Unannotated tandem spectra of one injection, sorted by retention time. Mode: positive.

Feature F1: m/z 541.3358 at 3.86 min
m/z 89.0596(86) 102.0681(14) 111.0726(13) 124.0789(15) 133.0858(100) 146.0928(21) 155.0982(22) 166.0912(16) 177.1129(67) 199.1253(23) 215.1289(18) 221.1398(19) 254.1416(12) 265.1652(14)

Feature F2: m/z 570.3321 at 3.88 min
m/z 80.0553(21) 89.0597(88) 102.0673(22) 133.0856(100) 144.0766(25) 155.1000(19) 166.0905(16) 177.1111(36) 188.1044(17) 199.1269(15) 215.1277(14) 221.1381(41) 254.1386(14) 276.1539(19)

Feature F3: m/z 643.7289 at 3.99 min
m/z 87.0403(14) 89.0597(48) 117.0923(10) 133.0855(100) 144.0796(18) 155.1016(11) 177.1103(17) 199.1290(13) 210.1149(13) 221.1395(18) 265.1721(15) 287.1715(18) 301.8453(14) 371.2302(10)

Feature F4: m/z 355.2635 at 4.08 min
m/z 105.0703(11) 119.0878(16) 121.0992(15) 147.1146(10) 156.0913(9) 183.1212(11) 199.1556(10) 223.1546(11) 241.2026(11) 296.1472(10) 299.2013(10) 338.2644(9) 353.1616(13) 355.2653(100)

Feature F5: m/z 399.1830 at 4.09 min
m/z 115.0585(10) 195.0981(63) 241.1604(9) 263.1473(10) 301.2151(26) 302.2141(9) 317.2080(12) 319.2239(86) 320.2252(13) 335.2188(44) 335.9887(11) 336.2219(13) 397.3180(11) 399.1785(100)

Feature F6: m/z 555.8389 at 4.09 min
m/z 80.0554(12) 89.0604(100) 102.0664(14) 124.0816(44) 133.0870(85) 134.0893(22) 155.1008(27) 166.0898(10) 168.1095(12) 177.1107(83) 199.1234(24) 219.1234(12) 229.1508(10) 243.1536(20)

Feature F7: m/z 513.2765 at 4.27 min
m/z 87.0454(8) 99.0437(41) 100.0489(13) 102.0720(9) 111.0453(6) 128.1081(19) 131.0695(12) 133.0879(10) 142.1225(100) 143.0690(18) 143.1271(9) 175.0968(32) 261.1109(8) 426.7211(7)

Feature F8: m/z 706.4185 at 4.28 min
m/z 87.0408(5) 96.0793(14) 114.0910(100) 115.0948(10) 128.1057(10) 133.0876(13) 177.1101(6) 217.1053(6) 232.1362(7) 286.1501(6) 401.8420(5) 450.1497(5) 564.9465(6) 650.3514(5)

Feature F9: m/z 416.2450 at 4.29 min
m/z 132.0113(13) 187.0775(13) 230.1205(71) 231.1308(9) 252.1496(7) 275.1624(8) 299.1666(7) 320.1428(8) 366.9715(7) 402.2624(8) 414.2246(8) 414.2884(8) 414.3371(100) 416.2455(23)

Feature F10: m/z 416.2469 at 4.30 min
m/z 132.0124(21) 133.0215(6) 133.0996(12) 142.0658(7) 187.0771(21) 230.1199(100) 231.1219(23) 256.1441(6) 287.1541(7) 302.1443(20) 303.1591(7) 317.2627(9) 414.3384(92) 416.2445(51)

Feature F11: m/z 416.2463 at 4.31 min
m/z 93.0698(7) 103.0411(7) 132.0107(25) 140.0572(5) 142.0785(5) 187.0790(14) 223.0737(5) 230.1221(75) 231.1293(22) 279.2038(6) 302.1434(21) 370.2357(7) 414.3352(53) 416.2476(100)

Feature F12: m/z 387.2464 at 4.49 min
m/z 81.0710(5) 125.0971(6) 145.0996(6) 163.1110(6) 225.1297(6) 227.1410(12) 229.1572(7) 243.1384(9) 245.1557(7) 333.2174(9) 351.2322(35) 352.2384(5) 369.2420(100) 370.2468(19)

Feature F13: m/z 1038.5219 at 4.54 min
m/z 99.1010(7) 142.1226(100) 143.1283(15) 156.1030(8) 171.1193(8) 201.1278(14) 437.0349(7) 724.7285(7) 896.7026(7) 976.5290(35) 977.5186(26) 978.5060(7) 1021.5150(7) 1038.5272(11)

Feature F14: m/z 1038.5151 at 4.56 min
m/z 99.0446(5) 128.1101(6) 142.1228(100) 143.1272(9) 155.0742(4) 157.0855(4) 343.1174(4) 429.0757(4) 834.3929(5) 976.5181(23) 977.5140(14) 978.5334(4) 979.5555(4) 1035.5261(4)

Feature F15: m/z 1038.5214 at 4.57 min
m/z 128.1091(7) 133.0882(4) 142.1231(100) 143.1274(7) 157.0810(6) 189.1186(5) 655.3876(4) 732.4669(4) 835.3245(6) 958.5065(4) 976.5291(22) 977.5356(14) 978.5178(10) 1038.5261(14)

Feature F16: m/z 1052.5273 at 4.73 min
m/z 142.1216(100) 143.1285(15) 187.1136(7) 211.1543(8) 364.1985(7) 373.0787(8) 434.1031(7) 694.2715(10) 990.5177(30) 991.5237(16) 992.5395(10) 1010.8779(8) 1034.5468(9) 1052.5267(9)

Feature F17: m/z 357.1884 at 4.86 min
m/z 96.0439(9) 121.1019(11) 155.9716(8) 169.1559(7) 174.1884(7) 192.9665(7) 232.2019(9) 239.1895(7) 295.1726(7) 311.9973(9) 317.7228(11) 355.2365(13) 355.2961(8) 357.1886(100)

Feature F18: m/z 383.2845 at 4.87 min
m/z 89.0601(3) 112.9294(1) 155.0884(1) 163.1513(1) 171.1384(100) 171.8040(1) 172.1414(16) 227.0949(1) 279.2313(1) 363.2116(1) 364.2325(1) 365.2526(13) 366.2552(3) 381.1897(3)

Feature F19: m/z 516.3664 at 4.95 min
m/z 89.0601(4) 127.1127(2) 133.0868(4) 171.1383(100) 172.1422(12) 173.1439(1) 177.1127(3) 303.2151(1) 497.3342(17) 498.3369(5) 514.3605(22) 516.3660(1)

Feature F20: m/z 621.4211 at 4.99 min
m/z 229.9211(16) 245.9358(12) 247.9344(14) 267.9409(12) 290.9273(14) 331.9541(19) 393.9695(19) 413.9760(15) 455.9902(13) 475.9904(15) 477.9908(32) 540.0040(47) 558.0104(19) 621.4180(100)

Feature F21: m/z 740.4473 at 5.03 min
m/z 133.0818(2) 171.1396(4) 172.1374(2) 221.1279(1) 310.2030(1) 321.1342(1) 377.1962(1) 437.2626(2) 595.3261(4) 651.3896(1) 657.2511(2) 675.2771(2) 718.1985(2) 740.4463(100)

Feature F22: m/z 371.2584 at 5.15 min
m/z 145.0999(25) 147.1164(51) 161.1322(17) 173.1340(15) 197.1327(15) 211.1449(13) 213.1630(18) 307.2465(13) 325.2536(100) 326.2555(22) 335.2359(19) 353.2462(23) 354.2549(12) 371.2602(94)

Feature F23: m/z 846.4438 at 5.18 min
m/z 119.0856(77) 120.0899(14) 129.0556(11) 135.0803(38) 136.0933(7) 147.0667(7) 221.1379(6) 281.1415(17) 415.2113(100) 416.2136(29) 417.2103(7) 432.2371(27) 433.2424(11) 437.1946(30)

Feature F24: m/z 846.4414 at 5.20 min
m/z 119.0864(100) 135.0794(43) 177.1216(17) 281.1343(30) 357.1474(13) 415.2120(100) 416.2102(17) 432.2440(59) 433.2458(38) 437.1937(36) 460.2445(12) 788.6419(13) 843.3536(24) 844.4932(20)

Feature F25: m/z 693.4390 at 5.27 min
m/z 87.0447(8) 157.0952(8) 187.1125(9) 213.8049(8) 225.0041(13) 271.2094(9) 357.1435(23) 358.1475(8) 577.2819(8) 621.4174(39) 690.4543(11) 691.3010(10) 691.4199(7) 693.4390(100)

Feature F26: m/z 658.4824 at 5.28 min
m/z 80.0507(9) 101.0946(14) 117.0900(100) 119.0928(11) 125.1279(8) 175.1324(52) 176.1430(11) 233.1737(17) 291.2154(24) 330.2150(16) 595.2830(10) 655.2867(9) 655.3222(16) 655.3721(10)

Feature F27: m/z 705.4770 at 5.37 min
m/z 89.0624(5) 114.0922(9) 195.1349(5) 207.1362(5) 215.1798(6) 216.1828(4) 321.2589(4) 339.2685(9) 357.2787(100) 358.2853(26) 359.2924(4) 375.2848(11) 376.2928(4) 405.1714(4)

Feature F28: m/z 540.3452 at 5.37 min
m/z 133.1066(21) 142.0281(100) 161.1337(24) 243.1440(11) 255.2125(26) 337.1714(11) 357.2082(10) 359.2271(11) 399.2883(10) 399.3283(47) 495.2838(10) 521.3378(13) 538.3450(10) 540.3417(43)

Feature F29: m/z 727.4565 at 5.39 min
m/z 142.1210(5) 197.1333(4) 283.1977(4) 357.2836(6) 413.2657(43) 414.2724(13) 415.2827(100) 416.2877(13) 417.2887(8) 433.2993(12) 604.8456(4) 605.2941(4) 667.3105(4) 725.3178(8)

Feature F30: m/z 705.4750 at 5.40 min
m/z 135.1184(8) 183.1167(9) 195.1394(10) 213.1671(9) 225.1609(9) 337.2548(13) 338.2563(8) 339.2684(6) 355.2653(60) 356.2663(16) 357.2781(100) 358.2813(22) 373.2733(48) 374.2725(18)

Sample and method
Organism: Homo sapiens
Instrument: maXis impact HD
Preparation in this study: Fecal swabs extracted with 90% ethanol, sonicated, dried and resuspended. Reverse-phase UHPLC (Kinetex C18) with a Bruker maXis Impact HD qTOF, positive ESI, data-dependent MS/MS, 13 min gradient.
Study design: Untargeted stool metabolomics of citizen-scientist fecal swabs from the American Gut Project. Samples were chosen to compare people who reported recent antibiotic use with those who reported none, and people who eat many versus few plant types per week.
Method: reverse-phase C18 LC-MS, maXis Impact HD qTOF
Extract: 90% ethanol-water
Material: stool (fecal swab)
Study: American Gut Phase 1 - Metabolomics
